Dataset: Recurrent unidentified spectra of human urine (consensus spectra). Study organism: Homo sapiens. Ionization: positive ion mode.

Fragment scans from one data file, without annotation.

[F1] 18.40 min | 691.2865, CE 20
287.116:2 385.117:3 427.129:3 445.139:100 463.150:17 497.243:11 515.253:3

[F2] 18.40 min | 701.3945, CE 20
87.109:2 87.972:1 89.034:1 147.977:2 219.064:1 259.283:2 276.094:2 289.012:2 328.350:2 330.874:3 354.244:2 371.175:2 435.125:2 461.036:2 469.310:3 679.101:2 701.394:100

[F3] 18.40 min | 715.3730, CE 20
136.988:2 155.851:2 193.123:2 224.895:2 253.041:2 266.826:2 296.282:2 296.819:1 331.071:2 350.828:2 400.487:2 534.242:2 616.324:2 654.644:2 666.836:2 715.372:100

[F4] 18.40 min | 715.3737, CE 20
116.893:3 164.943:3 178.227:7 191.990:3 219.003:2 233.834:3 267.848:3 353.411:3 389.124:3 461.789:3 474.098:2 704.589:3 715.373:100

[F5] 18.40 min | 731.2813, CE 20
164.031:5 178.224:8 196.062:3 197.978:5 200.149:5 362.988:5 385.117:49 392.895:5 403.128:100 431.123:5 445.139:8 471.116:27 477.733:5 497.132:7 543.141:13 555.249:91 561.150:16 576.499:5 619.627:5 640.701:4 700.512:5 731.278:11

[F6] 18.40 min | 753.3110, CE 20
88.867:3 197.167:3 215.249:3 308.273:3 358.068:3 366.678:3 407.087:3 428.088:3 577.278:100 630.921:3 632.275:4 638.217:3

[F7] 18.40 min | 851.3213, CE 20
178.226:2 287.117:4 385.117:3 427.127:10 445.138:100 463.149:18 499.258:18

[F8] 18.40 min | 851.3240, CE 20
291.747:2 414.411:2 427.128:4 445.139:100 463.110:4 463.149:22 496.791:2 499.259:26 566.929:2 654.200:2 675.294:4 721.546:2 743.360:2 790.116:2

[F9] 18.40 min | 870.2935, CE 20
97.101:2 270.983:3 283.714:2 287.079:4 288.077:13 306.087:9 325.830:2 333.012:12 348.098:2 351.289:2 402.109:7 418.104:4 419.121:3 420.121:7 429.016:3 446.098:53 458.838:3 463.112:17 464.109:100 727.349:2 845.786:2

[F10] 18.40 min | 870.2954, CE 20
244.087:2 287.079:3 288.077:14 306.087:11 315.000:3 318.050:3 333.011:6 334.015:4 348.098:4 364.058:3 374.113:2 402.109:6 418.104:3 419.121:2 420.122:6 446.098:58 463.111:20 464.110:100

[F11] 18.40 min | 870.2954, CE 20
142.904:3 287.079:6 288.076:13 306.088:12 318.051:3 333.013:8 334.013:3 348.099:3 364.057:4 401.110:3 402.108:8 418.101:4 419.123:3 420.123:6 446.100:56 455.859:3 463.112:17 464.111:100 603.267:3 625.185:3 708.406:3 714.696:3

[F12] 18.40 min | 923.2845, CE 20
68.929:6 123.128:6 144.918:6 145.115:5 149.026:6 213.206:6 230.283:6 239.053:6 245.114:9 318.253:6 349.096:17 367.106:52 441.516:6 449.552:7 472.283:6 500.268:7 503.982:5 525.128:100 667.773:6 804.538:6 822.424:6 892.902:7

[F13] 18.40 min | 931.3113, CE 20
178.228:5 204.906:3 274.933:4 349.096:4 358.066:3 367.068:4 367.107:19 382.345:4 385.117:5 427.127:7 445.138:100 463.148:16 525.127:21 528.221:4 550.372:4 573.314:3 579.248:11 588.319:4 737.403:3 843.365:3 898.972:3 914.677:4

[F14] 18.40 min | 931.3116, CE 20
70.883:4 97.999:3 148.852:3 206.260:4 232.003:4 287.117:4 349.094:5 367.107:18 385.118:6 427.129:8 439.330:3 445.138:100 463.149:16 470.323:4 477.201:4 525.126:18 573.195:4 579.249:16 611.531:4 723.142:4 734.107:3 927.806:3

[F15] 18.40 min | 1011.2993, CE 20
55.019:3 78.061:4 102.046:4 126.073:4 153.876:5 288.027:4 298.305:2 349.096:29 367.106:95 385.117:12 385.712:4 460.014:4 514.985:4 525.128:100 566.393:5 659.237:11 702.922:4 718.651:4 744.389:3 762.326:4 930.793:4 981.484:4

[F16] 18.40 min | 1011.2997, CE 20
174.090:5 206.133:6 230.205:6 245.304:7 306.147:6 349.096:32 356.922:6 367.107:100 385.119:11 455.712:5 465.109:6 470.226:6 525.129:99 537.615:6 543.141:6 546.499:6 561.578:5 612.906:6 659.237:17 701.906:7 739.364:6 924.880:7

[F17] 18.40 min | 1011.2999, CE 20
72.036:7 99.973:6 110.014:6 110.938:6 226.250:7 237.031:7 319.895:6 349.097:28 367.107:100 385.118:13 390.125:6 409.117:8 434.082:6 494.987:7 509.773:7 525.129:89 545.625:7 588.584:7 657.019:6 659.241:15 722.129:6 926.011:6

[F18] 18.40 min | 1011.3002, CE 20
148.066:5 174.014:3 178.227:12 315.726:5 349.096:24 358.867:5 367.079:6 367.107:100 376.125:5 385.118:16 414.929:5 416.397:3 432.125:4 525.128:86 543.140:5 659.239:16 824.085:5 876.800:5

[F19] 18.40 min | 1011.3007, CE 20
53.896:2 68.989:2 178.227:8 206.031:2 270.003:2 349.096:27 349.285:3 367.107:100 368.820:2 385.118:13 409.116:3 410.345:3 434.244:3 465.107:5 525.083:4 525.128:97 543.139:5 567.757:3 659.239:14 902.899:2 979.927:2 1009.512:3

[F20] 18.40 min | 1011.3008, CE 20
54.999:4 62.002:4 107.970:3 110.088:3 120.847:3 216.099:3 263.899:3 273.717:4 287.252:4 349.096:27 367.106:100 385.117:14 392.943:4 409.119:4 465.108:5 476.049:4 515.625:3 525.083:4 525.128:95 659.238:11 712.775:3 784.917:4

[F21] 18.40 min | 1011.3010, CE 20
349.096:29 363.048:3 364.946:3 367.106:100 385.117:8 389.447:3 391.732:3 409.116:4 430.668:3 465.106:4 475.050:3 475.167:3 477.777:3 525.128:82 543.141:5 659.238:12 683.804:3 720.945:4 750.953:4 938.962:3 985.120:4

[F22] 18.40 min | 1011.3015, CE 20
69.062:3 118.129:6 200.218:6 230.256:6 266.193:6 322.142:6 349.096:22 364.923:4 367.107:100 385.116:11 403.003:6 476.752:6 479.920:5 525.129:85 659.237:13 678.869:5 733.199:5 781.606:8 849.360:6 959.125:6 969.765:7

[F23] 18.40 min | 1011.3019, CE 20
67.079:3 93.033:6 129.174:4 158.845:6 178.215:6 337.810:7 349.097:23 367.107:100 385.117:8 410.733:3 477.926:5 511.297:6 525.129:87 601.007:7 647.413:3 659.239:14 677.837:6 717.427:6 867.279:6 1007.922:6

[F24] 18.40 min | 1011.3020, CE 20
65.965:4 95.887:2 141.861:4 286.202:6 333.132:4 349.096:28 367.107:100 385.117:13 390.234:4 422.339:5 430.028:3 525.083:5 525.128:96 543.139:5 587.246:4 659.237:18 727.268:4 892.222:4 909.105:6 934.656:4 993.335:5

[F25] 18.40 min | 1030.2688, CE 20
74.932:5 77.898:5 121.943:5 128.033:6 190.896:6 235.791:6 335.824:5 353.398:4 367.069:80 368.068:100 386.077:83 594.290:6 597.130:6 656.919:5 697.187:5 725.668:5 762.503:6 802.636:6 862.411:5 883.308:6 921.522:6 992.088:6

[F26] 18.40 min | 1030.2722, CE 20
70.067:4 120.138:3 203.221:6 245.115:8 323.191:6 355.317:7 367.069:79 368.068:100 386.077:92 436.297:5 467.064:6 502.117:6 522.989:6 525.831:6 715.485:6 777.961:6

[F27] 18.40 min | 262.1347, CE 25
56.965:1 84.960:2 86.899:1 125.876:1 166.123:1 190.923:1 191.016:1 193.016:1 223.997:1 238.872:1 238.946:1 239.020:1 239.060:1 239.096:1 244.118:1 256.896:1 257.108:1 262.134:100

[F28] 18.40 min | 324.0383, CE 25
144.992:10 163.003:6 178.217:6 182.995:10 197.011:9 211.027:7 237.006:16 239.022:100 240.871:7 255.016:31 257.032:34 259.843:60 259.881:10 260.841:15 265.012:7 277.853:71 278.099:9 278.852:29 283.012:67 283.049:7 301.023:21 319.032:7

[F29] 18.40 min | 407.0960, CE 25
68.981:3 120.984:3 177.164:4 199.021:4 224.851:3 229.988:3 230.053:3 231.063:100 231.100:5 231.113:14 258.810:3 278.328:3 280.158:3 303.352:3 334.238:2 367.991:3 368.685:3 396.077:3 407.098:5

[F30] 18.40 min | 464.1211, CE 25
97.947:5 114.066:5 178.228:11 205.154:5 228.057:9 235.170:5 246.066:11 271.997:5 274.062:5 288.077:54 300.078:19 316.073:19 328.073:12 341.298:5 344.068:9 346.083:5 358.084:9 360.099:9 386.079:7 404.089:100 439.777:5 459.828:6
